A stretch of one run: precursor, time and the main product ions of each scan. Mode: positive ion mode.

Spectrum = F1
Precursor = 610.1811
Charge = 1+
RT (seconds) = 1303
m/z (Th)	Abundance
100.1116	2
149.0441	16
167.0546	4
184.0724	16
185.0761	3
221.0831	25
225.0420	2
239.0940	12
266.9976	4
268.9796	1
281.0501	14
283.2607	2
285.0084	29
299.0604	18
326.9633	2
344.9746	6
355.0682	100
400.9828	10
415.0359	9
418.9940	6
425.3255	1
489.0554	2
END

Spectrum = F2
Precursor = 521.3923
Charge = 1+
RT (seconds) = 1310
m/z (Th)	Abundance
122.9295	7
184.1782	10
195.1027	17
281.0613	9
283.1891	7
327.2388	12
339.0609	7
377.4600	6
379.3046	6
381.2361	6
391.1359	8
419.2589	5
421.3541	7
422.2430	6
423.2030	9
436.0941	6
445.4598	11
446.4506	6
457.8444	7
458.4726	9
460.6920	8
461.3973	36
462.6642	16
463.5128	22
464.4698	6
475.4621	9
476.3751	41
477.2534	5
479.3836	6
485.4818	10
486.4124	5
500.1029	7
503.3782	100
504.3091	42
505.1664	11
512.8993	6
END

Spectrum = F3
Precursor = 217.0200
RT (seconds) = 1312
m/z (Th)	Abundance
109.0811	5
111.1245	6
113.1542	1
117.0981	4
120.8619	2
131.1515	2
135.0719	2
138.1624	3
146.9928	4
155.0665	70
157.1325	49
158.1312	27
161.1482	12
171.1304	4
173.1034	70
175.9574	80
177.0613	7
182.0300	3
183.1939	3
184.9836	2
189.1001	16
193.9696	2
199.1049	100
200.1692	14
END

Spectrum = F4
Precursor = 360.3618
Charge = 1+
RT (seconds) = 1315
m/z (Th)	Abundance
91.0666	7
100.0619	11
127.1303	5
137.1396	9
169.1108	5
179.2003	7
187.1543	3
197.1530	4
239.1356	4
244.0484	5
258.0920	3
261.1949	5
266.2341	3
268.2252	52
269.2243	3
279.1829	9
281.3058	10
284.2554	3
286.2660	9
287.2201	6
297.2206	45
298.1886	5
300.3525	20
301.1922	3
302.2005	9
312.9181	3
314.1040	6
315.1539	100
316.0721	7
318.0528	8
319.0781	6
324.1961	6
325.3109	6
332.2320	8
342.2206	46
343.2874	57
END

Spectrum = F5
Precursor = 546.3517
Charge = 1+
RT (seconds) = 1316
m/z (Th)	Abundance
208.0431	1
301.1848	1
355.2836	1
357.2999	1
361.3365	4
441.3624	11
447.4641	1
459.2999	8
461.2862	1
465.2138	2
472.4639	1
483.2759	8
486.4162	1
487.3255	100
488.3712	3
490.4462	1
500.5155	1
501.3784	5
502.3917	1
511.4191	1
525.4684	1
528.3291	20
529.4203	17
538.6600	2
END

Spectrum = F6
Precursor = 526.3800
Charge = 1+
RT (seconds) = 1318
m/z (Th)	Abundance
100.1118	4
104.1066	60
105.1100	19
106.0497	1
116.0217	1
123.0801	2
124.9992	2
133.0862	1
167.9789	10
184.0724	100
185.0761	38
186.0768	26
199.1320	1
259.1123	1
283.2617	2
341.3066	3
343.3107	3
395.0699	1
465.2331	36
466.9753	1
470.1209	4
483.2456	2
508.3639	15
526.3747	26
END

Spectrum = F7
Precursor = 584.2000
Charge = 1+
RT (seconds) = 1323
m/z (Th)	Abundance
223.0602	3
224.0753	2
225.0467	3
297.1851	1
299.1474	1
355.1076	2
356.1610	2
357.1865	7
371.1364	36
372.1591	28
373.1155	100
447.1711	2
505.2250	1
521.1566	19
539.0752	1
566.5739	1
END

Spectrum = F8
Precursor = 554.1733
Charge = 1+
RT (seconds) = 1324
m/z (Th)	Abundance
265.2880	2
297.1845	4
327.2592	6
365.3417	2
371.1302	31
380.4265	2
394.3051	2
395.4058	2
411.2921	2
429.2236	3
447.3335	2
449.3067	4
455.3442	3
463.4052	2
465.3152	3
473.4466	5
477.5107	3
480.4333	3
481.3679	2
489.8363	2
491.3875	21
494.0027	6
495.4449	3
507.9450	3
508.7453	5
509.4084	35
510.3592	2
518.5371	2
519.2076	5
520.2933	3
525.4393	2
535.4897	10
536.4088	17
537.5040	100
539.1101	2
545.0081	3
END

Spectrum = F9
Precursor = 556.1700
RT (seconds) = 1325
m/z (Th)	Abundance
123.0665	5
201.0726	7
223.1733	7
299.1887	6
300.0525	5
311.3353	15
325.1382	10
328.1550	6
335.2458	4
371.0712	5
372.1765	8
373.1228	20
381.2859	9
393.3264	6
421.6705	6
447.5081	7
451.4438	10
457.4342	5
474.3329	6
475.4441	30
482.6760	9
483.3698	14
493.1931	46
493.9994	4
495.1190	6
496.3543	9
498.1323	10
502.6726	5
505.7592	6
510.4095	21
511.3732	35
520.6780	5
521.4667	5
537.5309	20
538.4949	100
539.4282	71
END

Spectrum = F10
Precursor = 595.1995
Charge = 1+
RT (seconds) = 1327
m/z (Th)	Abundance
195.0627	14
265.2264	14
281.2679	9
317.3231	10
323.2967	9
325.1428	14
340.7619	9
366.2200	11
372.4389	11
373.0781	14
401.2372	9
403.3835	10
413.7441	10
420.4502	11
446.2424	11
454.4836	32
488.1292	18
497.5674	23
507.4218	9
519.4771	13
531.2421	17
532.4490	11
534.8838	31
535.5980	27
537.3842	41
539.2691	14
549.5552	40
550.4521	16
551.4376	10
553.2955	13
559.5103	21
563.4122	10
564.0639	10
576.5273	51
577.5192	100
578.9055	16
END

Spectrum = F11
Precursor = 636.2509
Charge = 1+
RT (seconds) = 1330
m/z (Th)	Abundance
182.0987	4
184.0923	16
185.0240	5
223.0732	6
353.3715	25
355.1109	7
371.0787	100
423.3753	6
432.4631	5
451.3428	11
482.4584	4
494.6036	7
514.7989	8
517.5237	5
519.1556	15
521.4200	5
524.4385	23
526.4234	5
531.5372	9
537.1229	4
538.3604	6
541.1171	7
562.3668	6
573.2370	9
574.2978	6
576.3683	9
577.8560	8
578.5941	10
579.4136	22
580.3607	8
590.4059	5
591.4515	69
592.5651	9
617.4934	21
618.3341	59
619.3966	17
END

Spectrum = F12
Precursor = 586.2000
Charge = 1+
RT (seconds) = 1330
m/z (Th)	Abundance
222.9783	4
224.0494	2
225.0544	5
226.0621	1
227.0219	1
299.0343	2
300.0077	1
301.1102	1
356.0734	1
357.0532	7
358.0991	4
359.0411	6
371.0540	11
372.0860	19
373.0703	92
374.0626	56
375.0372	100
376.0593	1
447.2082	2
449.1160	3
521.2653	3
523.0514	32
540.4902	2
541.2089	2
568.4239	2
END

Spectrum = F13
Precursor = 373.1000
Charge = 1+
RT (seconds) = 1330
m/z (Th)	Abundance
91.0570	2
99.8853	1
116.1164	1
119.9944	2
128.9306	1
149.0439	3
151.0426	2
183.8740	1
237.0740	1
259.2254	1
266.9966	4
268.9945	13
270.9734	3
283.0466	3
283.2619	8
285.0084	23
286.0084	16
287.0053	100
301.0573	5
330.7676	1
341.0387	3
341.9795	1
357.0658	67
END

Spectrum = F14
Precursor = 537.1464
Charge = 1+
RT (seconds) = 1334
m/z (Th)	Abundance
99.0311	5
104.1064	9
106.0002	4
149.0440	47
150.0432	9
151.0405	9
167.0553	8
184.0724	27
201.7993	4
221.0829	9
281.0497	33
282.0505	11
283.0472	39
283.2619	100
299.0604	49
300.0600	19
301.0575	52
304.9017	17
322.9134	22
346.9727	13
360.8375	18
361.0267	8
417.0325	40
419.8506	66
420.8466	9
435.8462	8
436.8510	7
436.9692	6
440.9113	6
444.5330	5
445.0029	5
453.8482	5
478.8647	57
479.8770	5
END

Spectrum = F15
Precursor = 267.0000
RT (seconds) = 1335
m/z (Th)	Abundance
250.9659	2
251.9757	1
266.9980	100
END

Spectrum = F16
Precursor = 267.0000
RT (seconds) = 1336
m/z (Th)	Abundance
83.0892	3
111.0703	4
123.1335	4
125.0158	2
127.1630	3
131.0305	2
137.0309	4
139.1607	3
142.9910	1
149.0590	2
151.0457	2
155.1231	5
166.1918	2
167.1535	4
168.9719	14
179.1057	5
181.1981	2
182.9156	6
193.0026	5
197.0336	2
198.0511	2
200.2420	2
203.1763	7
204.0216	1
207.1315	6
208.0653	4
209.1135	6
210.1693	3
211.0610	26
221.1651	5
224.9414	15
231.1922	21
239.1467	4
249.1304	100
250.0890	4
250.9043	3
END

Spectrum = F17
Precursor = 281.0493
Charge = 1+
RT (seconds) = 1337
m/z (Th)	Abundance
81.0928	2
107.0178	2
109.0868	2
111.1407	2
119.1338	2
123.0696	4
125.0292	1
133.0739	2
139.1415	2
141.0751	1
151.1960	4
155.0561	2
161.0277	2
165.0475	5
169.0959	2
181.1465	3
183.0387	3
185.0657	1
193.1617	2
199.1973	3
203.1348	2
205.0646	3
207.1276	6
217.1154	2
221.0488	45
223.1141	5
225.2147	3
235.2310	12
236.1572	2
239.2365	6
245.1856	12
246.2504	3
253.1306	6
263.0991	100
264.2715	6
265.0462	2
END

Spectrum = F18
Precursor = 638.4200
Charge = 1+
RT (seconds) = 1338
m/z (Th)	Abundance
100.1117	100
101.1150	7
107.8962	2
121.0185	2
123.9597	2
142.0148	1
177.1344	2
184.0723	10
186.0157	1
206.1770	2
248.9811	3
266.7157	2
338.0198	2
393.0826	4
394.0871	5
470.1187	2
525.1751	6
526.1800	20
529.1407	2
581.2380	8
582.2433	58
583.1917	2
END

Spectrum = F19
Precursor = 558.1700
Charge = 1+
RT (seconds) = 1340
m/z (Th)	Abundance
177.1968	11
282.2091	16
296.1882	14
300.0407	12
313.1183	11
316.3599	11
333.1352	13
340.0505	11
369.4167	15
373.1294	25
375.1198	67
379.3959	12
383.3306	14
410.1935	15
411.1495	24
417.3441	44
458.2566	11
477.2632	31
484.3034	13
486.8328	14
495.3545	100
496.3704	13
500.4051	42
501.4146	12
502.1103	15
508.0853	12
513.4195	37
515.4016	18
523.1977	30
536.4625	16
538.1544	20
539.5918	57
540.5538	88
541.5404	75
549.3635	23
550.0073	13
END

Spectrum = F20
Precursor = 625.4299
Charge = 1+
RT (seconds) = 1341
m/z (Th)	Abundance
219.1031	100
221.0958	13
295.0330	15
295.9430	12
321.2043	12
325.1327	16
339.2568	24
355.1920	12
368.9214	14
372.2065	13
406.1905	22
407.1730	16
431.2396	15
440.4161	78
484.3926	15
492.4528	13
504.2252	16
523.4397	15
527.4733	13
537.5590	13
544.5475	14
551.1459	20
562.1948	12
564.4682	17
565.3219	17
566.8083	16
567.4733	15
579.5411	41
580.5972	25
581.4750	18
590.3487	22
605.4283	16
606.7455	37
607.4272	73
608.1501	44
608.7690	21
END

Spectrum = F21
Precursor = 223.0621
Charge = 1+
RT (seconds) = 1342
m/z (Th)	Abundance
163.0702	2
165.1060	3
167.0896	2
177.0221	15
181.0890	2
195.1868	1
205.1109	14
207.0170	100
208.9468	5
END

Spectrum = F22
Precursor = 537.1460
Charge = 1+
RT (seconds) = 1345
m/z (Th)	Abundance
149.0442	83
150.0427	15
167.0544	19
184.0727	5
203.0313	5
221.0828	16
222.0831	5
223.0639	9
224.0607	9
225.0426	5
240.0939	8
281.0500	66
282.0499	75
299.0608	100
300.0612	90
304.9022	14
322.9138	27
342.0187	9
344.9756	26
345.9752	31
359.0272	11
359.1858	5
360.0262	27
360.8379	16
396.3218	7
402.2027	5
415.0386	16
416.0350	72
419.8513	65
436.8540	9
439.6553	5
453.8543	11
478.8635	63
END

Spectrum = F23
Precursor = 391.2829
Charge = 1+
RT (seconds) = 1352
m/z (Th)	Abundance
113.0647	30
123.0603	2
148.9186	100
166.9564	22
247.1749	1
251.0544	2
261.0517	24
275.0512	1
279.0553	100
279.8745	2
303.2183	1
331.2611	1
333.1988	2
345.1672	1
346.2128	4
355.2529	1
373.2689	11
374.2283	3
END

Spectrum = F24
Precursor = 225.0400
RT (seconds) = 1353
m/z (Th)	Abundance
105.0875	1
107.1238	1
109.1470	3
140.9971	5
143.1154	1
149.1699	2
151.1697	3
166.1799	1
169.1504	2
175.1969	1
179.2133	9
179.9192	1
182.9587	14
183.7815	1
189.2256	9
193.1352	1
197.2485	2
207.0779	46
207.9780	8
209.0214	100
209.9412	2
211.0812	5
END

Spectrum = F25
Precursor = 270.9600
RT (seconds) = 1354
m/z (Th)	Abundance
158.1532	100
159.1487	23
252.2317	5
END

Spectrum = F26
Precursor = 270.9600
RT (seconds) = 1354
m/z (Th)	Abundance
111.0689	2
123.0092	2
127.1215	2
137.1644	7
155.1925	5
158.1492	11
159.1534	100
163.1826	1
171.1794	2
173.0602	4
182.9435	2
192.1782	1
194.1829	2
196.2160	1
197.1985	8
199.1634	1
207.0374	3
210.2629	1
211.2503	14
212.2391	1
213.0931	4
215.1805	5
217.1661	2
225.2054	6
227.0562	2
228.1717	1
229.1785	6
229.9089	3
235.2632	11
236.8826	2
239.1316	3
253.2556	52
254.1825	6
END

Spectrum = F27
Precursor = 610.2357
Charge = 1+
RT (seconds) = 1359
m/z (Th)	Abundance
100.1117	1
129.0544	2
149.0441	16
167.0546	4
184.0722	5
221.0831	27
225.0419	3
239.0935	15
266.9976	5
268.9751	2
281.0498	13
283.2617	1
285.0083	28
299.0602	21
309.2748	1
310.2801	2
326.9669	1
344.9744	5
355.0681	100
359.0267	1
373.0771	2
400.9826	11
415.0343	8
418.9938	7
469.3475	3
489.0480	2
END

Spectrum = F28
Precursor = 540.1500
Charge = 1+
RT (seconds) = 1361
m/z (Th)	Abundance
184.1010	11
185.1355	4
199.0771	3
257.2135	3
281.1484	5
283.0307	12
284.0638	3
285.0858	6
295.1624	3
297.3123	5
309.1914	3
314.1176	4
327.2158	8
352.2484	4
421.3191	3
422.4516	5
435.3090	9
447.4503	4
449.3965	4
450.4418	4
458.7072	3
459.4462	9
464.3398	3
477.3693	34
479.0702	4
480.3043	12
482.4429	10
487.3929	3
494.4898	14
495.4143	23
504.1070	5
505.4723	8
507.1348	35
521.4050	34
522.4581	75
523.3491	100
END

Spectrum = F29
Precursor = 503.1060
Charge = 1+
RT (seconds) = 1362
m/z (Th)	Abundance
115.0783	1
142.0953	1
145.9923	1
147.0654	6
149.0442	100
167.0544	18
183.0424	1
200.9249	1
211.8803	1
221.0833	22
225.0410	2
239.0938	9
251.0450	5
281.0500	58
294.1678	1
299.0604	75
326.9639	9
327.2252	4
339.8486	1
341.0166	14
344.9749	47
359.0275	19
415.0349	42
444.9856	2
455.4400	1
END

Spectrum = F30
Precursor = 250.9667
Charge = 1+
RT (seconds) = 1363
m/z (Th)	Abundance
94.9665	1
95.0487	1
95.0854	1
98.9839	2
109.1008	1
119.0867	1
121.1007	1
122.0281	1
122.9153	1
123.0806	2
135.1163	2
137.0964	2
149.0933	1
153.0676	2
179.8619	1
204.1376	1
215.1815	1
233.0354	2
233.1130	1
233.1479	2
233.1892	2
240.9461	3
241.9854	2
250.9670	100
END

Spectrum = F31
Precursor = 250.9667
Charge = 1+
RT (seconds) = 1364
m/z (Th)	Abundance
92.9937	2
105.1008	1
107.9924	3
109.0677	3
116.9761	14
121.0746	4
123.1243	6
131.9596	2
133.0992	2
135.0086	7
139.0952	2
141.0840	3
147.1485	1
147.9818	1
151.1019	3
163.1296	5
165.1552	1
165.9503	1
167.1118	5
175.0345	27
177.1433	12
179.0088	2
181.1388	1
183.1101	3
191.0536	6
194.1881	2
195.0622	2
204.0422	1
205.0611	10
209.1841	8
210.0430	3
215.2139	18
223.1962	4
230.1194	4
233.1509	100
END

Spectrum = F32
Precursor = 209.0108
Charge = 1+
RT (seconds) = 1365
m/z (Th)	Abundance
81.0579	3
110.9990	5
119.1345	2
123.0759	9
127.1443	3
133.0149	3
135.0664	12
137.1095	8
139.0757	2
149.1802	22
151.1743	16
153.0436	11
155.1828	2
164.1859	1
165.1485	8
167.0518	14
168.0291	4
173.1271	12
179.1003	4
181.1793	7
191.1651	100
192.1467	8
193.0209	45
END

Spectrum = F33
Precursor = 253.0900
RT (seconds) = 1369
m/z (Th)	Abundance
119.0239	1
121.0777	6
123.1639	6
125.1178	1
141.1685	2
151.1850	2
155.0554	1
157.0959	2
161.1058	4
169.0785	10
171.0916	2
175.1156	3
177.1127	5
179.1006	1
183.0747	2
189.1146	2
193.1572	18
195.0202	42
195.9637	3
197.1861	7
207.2568	12
211.0636	69
211.9729	1
217.1105	26
217.8954	2
235.1867	100
236.1684	7
END

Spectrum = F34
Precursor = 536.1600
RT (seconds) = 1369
m/z (Th)	Abundance
100.1115	3
147.0653	3
149.0442	50
167.0546	11
184.0721	1
221.0833	12
223.0623	9
225.0416	2
239.0937	4
281.0500	78
297.0798	2
299.0606	100
326.9645	5
341.0164	10
344.9747	13
355.0667	2
359.0273	16
415.0349	55
417.8551	4
476.8693	6
503.1050	8
END

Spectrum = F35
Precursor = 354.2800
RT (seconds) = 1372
m/z (Th)	Abundance
103.0908	100
119.0995	1
175.0817	73
266.9988	30
268.0085	1
268.9757	1
285.0465	2
309.2330	4
318.3438	2
319.2955	2
337.2639	31
339.1110	2
END

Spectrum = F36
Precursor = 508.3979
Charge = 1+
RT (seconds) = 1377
m/z (Th)	Abundance
141.1414	2
148.8773	1
166.9873	2
289.1106	4
307.1199	41
367.3609	3
421.3428	2
443.3152	1
445.2153	100
446.2485	1
450.5140	1
463.2307	34
490.3840	9
491.3379	3
492.1799	1
END

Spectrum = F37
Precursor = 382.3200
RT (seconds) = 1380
m/z (Th)	Abundance
103.0709	100
120.9664	1
124.1366	3
175.0530	54
188.2155	2
191.1820	2
194.2508	3
211.2406	1
215.2628	1
217.1959	1
234.1542	2
238.1728	2
258.0952	1
264.2940	2
270.2820	13
292.3429	2
309.2109	1
319.2825	2
321.3079	1
322.2848	22
323.2713	3
324.2527	3
325.3480	6
326.3045	10
337.2225	29
338.0640	2
340.2558	4
341.2860	16
346.3922	5
350.3571	2
354.2751	3
364.2824	47
365.3453	15
367.2277	2
373.0691	5
373.8674	2
END

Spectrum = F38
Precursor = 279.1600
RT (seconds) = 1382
m/z (Th)	Abundance
97.0486	2
109.0715	1
110.9951	1
121.0325	1
123.1259	4
135.0759	2
137.0808	2
139.0360	1
141.1018	2
148.9331	19
153.1237	2
159.0752	2
161.1133	3
163.1073	2
165.1219	2
167.0853	6
169.0865	2
179.0890	3
181.1823	1
183.1728	1
195.1549	3
201.1477	2
203.2011	2
204.9684	100
205.8802	1
209.2320	4
219.0901	2
221.1947	5
223.0792	7
233.1870	2
235.2307	4
237.1330	1
243.0942	9
251.0926	3
261.1729	38
262.0257	4
END

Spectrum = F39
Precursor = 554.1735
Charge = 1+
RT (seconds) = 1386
m/z (Th)	Abundance
195.0973	4
227.1699	12
283.1804	13
297.2592	5
327.2681	4
343.3582	5
419.4249	7
421.4027	7
423.3516	4
430.9544	4
433.3436	5
437.3809	6
449.0999	6
451.3802	4
455.2158	7
456.3882	5
463.4525	5
469.4012	5
472.1642	4
473.4051	18
475.2538	6
480.3843	5
491.3799	69
493.6658	5
494.3684	5
496.4758	5
507.7089	6
508.5467	24
509.4487	77
510.4226	100
518.4706	4
519.4180	12
521.4042	4
535.4954	24
536.4432	41
537.4182	97
END

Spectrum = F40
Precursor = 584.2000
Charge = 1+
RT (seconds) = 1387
m/z (Th)	Abundance
223.0066	3
225.0109	2
229.1339	2
281.1238	1
299.1246	2
311.3625	4
355.1047	2
356.1269	2
357.0745	6
371.0780	33
372.0799	28
373.0517	100
373.8391	3
447.1505	2
449.1564	1
463.3874	1
503.3150	3
505.1406	2
520.5562	4
521.1949	24
524.2069	1
526.3439	1
538.4779	2
539.3461	7
548.4244	1
565.5096	2
566.4180	4
567.4756	7
END

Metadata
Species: Mus musculus
MS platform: LTQ Orbitrap Velos
Method: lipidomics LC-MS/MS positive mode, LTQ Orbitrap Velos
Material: lung
Time: 1 days
Title: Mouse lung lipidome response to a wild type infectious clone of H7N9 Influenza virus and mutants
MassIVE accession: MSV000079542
